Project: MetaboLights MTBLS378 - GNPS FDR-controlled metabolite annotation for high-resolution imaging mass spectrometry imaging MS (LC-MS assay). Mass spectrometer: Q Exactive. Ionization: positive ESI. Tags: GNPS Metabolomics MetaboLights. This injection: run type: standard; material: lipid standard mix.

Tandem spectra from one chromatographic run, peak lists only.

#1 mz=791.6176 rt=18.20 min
184.0735,100
186.0779,62
185.0770,51
187.0813,23
791.6153,12
188.0820,6

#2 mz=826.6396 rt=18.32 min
325.0922,100
381.1549,71
307.0815,61
326.0955,52
382.1580,44
184.0736,34
308.0920,21
437.2187,12
363.1436,12
263.0906,10
283.0811,10
279.0874,9
353.1588,9
364.1471,9
724.4979,9
438.2238,8
265.0709,8
336.1540,8

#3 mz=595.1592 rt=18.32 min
357.0685,100
355.0695,61
356.0714,41
239.0953,21
91.0580,15
299.0625,8
241.0935,6
285.0111,5
536.6848,5
410.1668,5
301.0609,4
287.0060,4
286.0098,4
240.0971,4
73.0484,4
194.9950,3
194.7863,3

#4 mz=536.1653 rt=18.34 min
299.0621,100
415.0369,29
503.1080,25
281.0512,16
167.0554,12
359.0279,12
280.2629,8
149.0450,7
239.0949,6
297.0824,5
221.0856,4
223.0643,4

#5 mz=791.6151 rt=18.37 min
184.0735,100
186.0780,52
185.0770,42
606.5459,18
187.0810,17
70.9721,11
791.6168,11
605.5388,7
188.0826,5
604.5406,5
70.9766,4

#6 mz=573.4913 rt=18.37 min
384.3195,100
383.3158,46
356.2884,16
412.3533,14
355.2832,10
155.1427,4

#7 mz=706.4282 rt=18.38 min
184.0736,100
185.0772,21
186.0780,17

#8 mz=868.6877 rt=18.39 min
297.0972,100
184.0736,15
279.0867,14
409.2225,11
868.6837,4

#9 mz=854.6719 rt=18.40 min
184.0736,100
381.1549,71
325.0923,66
307.0815,39
381.2271,24
297.0978,18
283.0822,16
437.2152,12
363.1454,9
353.1598,8
335.1497,8
363.2169,8
265.0712,6
279.0870,6
391.2129,5
455.2259,5
263.0921,5
409.2236,5

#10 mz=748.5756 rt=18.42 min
184.0737,100
605.5423,90
607.5445,18
615.4966,10
723.5947,8
604.5393,8
337.2739,8
185.0770,6
643.8735,5
228.1007,5
354.0290,5
137.8172,4

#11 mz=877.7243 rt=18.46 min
348.1444,100
184.0734,34
181.0496,12
366.1537,8
877.7262,7
304.1548,7
258.1501,4
478.2776,3
302.1396,3

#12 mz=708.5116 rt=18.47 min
663.4543,100
607.3918,78
184.0735,33
551.3283,24
186.0778,5
185.0773,3

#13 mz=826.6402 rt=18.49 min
325.0921,100
381.1547,81
307.0815,65
184.0735,16
279.0865,12
263.0918,10
363.1438,9
297.0973,9
335.1491,8
353.1602,8
723.4929,8
437.2178,7
625.5178,5
283.0819,5
289.0712,5
261.0762,5
343.1029,4
399.1664,4

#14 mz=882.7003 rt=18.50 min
184.0736,100
74.0972,19
293.1032,11
311.1139,10
297.0980,7

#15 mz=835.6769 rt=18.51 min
334.1288,100
184.0735,57
290.1390,30
352.1390,28
316.1185,11
446.2537,10
464.2629,10
244.1340,4
576.3868,4
71.0864,3

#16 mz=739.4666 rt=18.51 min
475.2137,100
184.0733,77
71.0238,67
739.4645,37
74.0973,31
76.0766,27
457.2028,26
259.2427,23
260.2477,22
136.9402,11
723.5975,9
185.0776,8
603.5337,8
258.2331,8
332.2666,7
723.7023,7
257.2253,7
444.1823,7

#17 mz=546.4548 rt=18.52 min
143.0163,100
329.2150,56
264.2676,38
262.2531,36
115.0219,17
515.4131,10
161.0274,9
55.0190,5
481.8174,5
280.2625,4
528.5149,4
546.4525,4
282.2806,4
250.0744,3

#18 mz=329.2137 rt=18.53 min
143.0163,100
55.0188,49
115.0215,36
89.0062,25
73.0294,5

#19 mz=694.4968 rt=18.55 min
663.4549,100
607.3914,85
551.3295,23
184.0741,5

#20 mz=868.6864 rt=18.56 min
297.0971,100
279.0867,51
409.2226,50
184.0738,17
261.0754,6
651.4779,4
868.6782,3
521.3503,3

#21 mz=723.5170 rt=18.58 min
625.5172,100
603.5353,46
120.9664,19
60.0817,15
59.0613,10
664.4566,7
184.0734,4
608.3936,4

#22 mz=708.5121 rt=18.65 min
663.4543,100
607.3915,75
551.3290,21

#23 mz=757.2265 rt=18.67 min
239.0951,100
475.0042,54
418.9959,53
359.0289,50
221.0847,47
355.0698,46
167.0555,44
184.0735,34
225.0433,32
91.0580,32
325.2008,29
149.0449,26
489.0553,22
299.0619,20
400.9844,15
563.0751,13
73.0477,13
429.0904,12

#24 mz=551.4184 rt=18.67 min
495.2664,100
439.2041,15
488.3493,9
264.2685,5
408.3825,5

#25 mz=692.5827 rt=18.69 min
184.0737,100
577.5187,58
259.2424,35
76.0765,29
58.0660,7
283.1779,6
537.5667,4
510.5915,4
249.8786,4
120.9219,4
418.7898,4
163.8772,4
164.9718,3

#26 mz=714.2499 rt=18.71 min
237.0795,100
607.1757,40
184.0732,27
239.0950,12
385.1164,10
415.0361,9
355.0696,8
311.0979,7
299.0620,4
503.1085,4
221.0846,4
469.3530,4
441.3192,3
213.1122,3
679.5431,3

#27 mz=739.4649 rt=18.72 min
475.2131,100
184.0739,52
71.0616,49
739.4675,38
457.2029,23
136.9408,20
641.4966,16
723.6456,6
71.0581,6
74.0975,6
76.0764,6
270.7573,5
325.2033,4
264.9714,4
91.9889,4
243.0873,4
97.9464,3

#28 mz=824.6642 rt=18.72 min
610.4684,100
480.3325,86
184.0737,85
498.3433,37
452.3370,21
297.0972,21
279.0865,18
368.2075,17
70.9410,15
350.1963,12
298.1007,9
185.0770,9
322.1289,8
280.0895,8
340.2121,8
582.4717,6
564.4591,5
666.5279,5

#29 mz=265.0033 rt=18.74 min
265.0036,100
256.0028,79
241.9862,13
256.0273,4
53.0359,3

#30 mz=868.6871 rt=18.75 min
297.0972,100
279.0865,21
409.2222,12
184.0735,6
868.6898,4
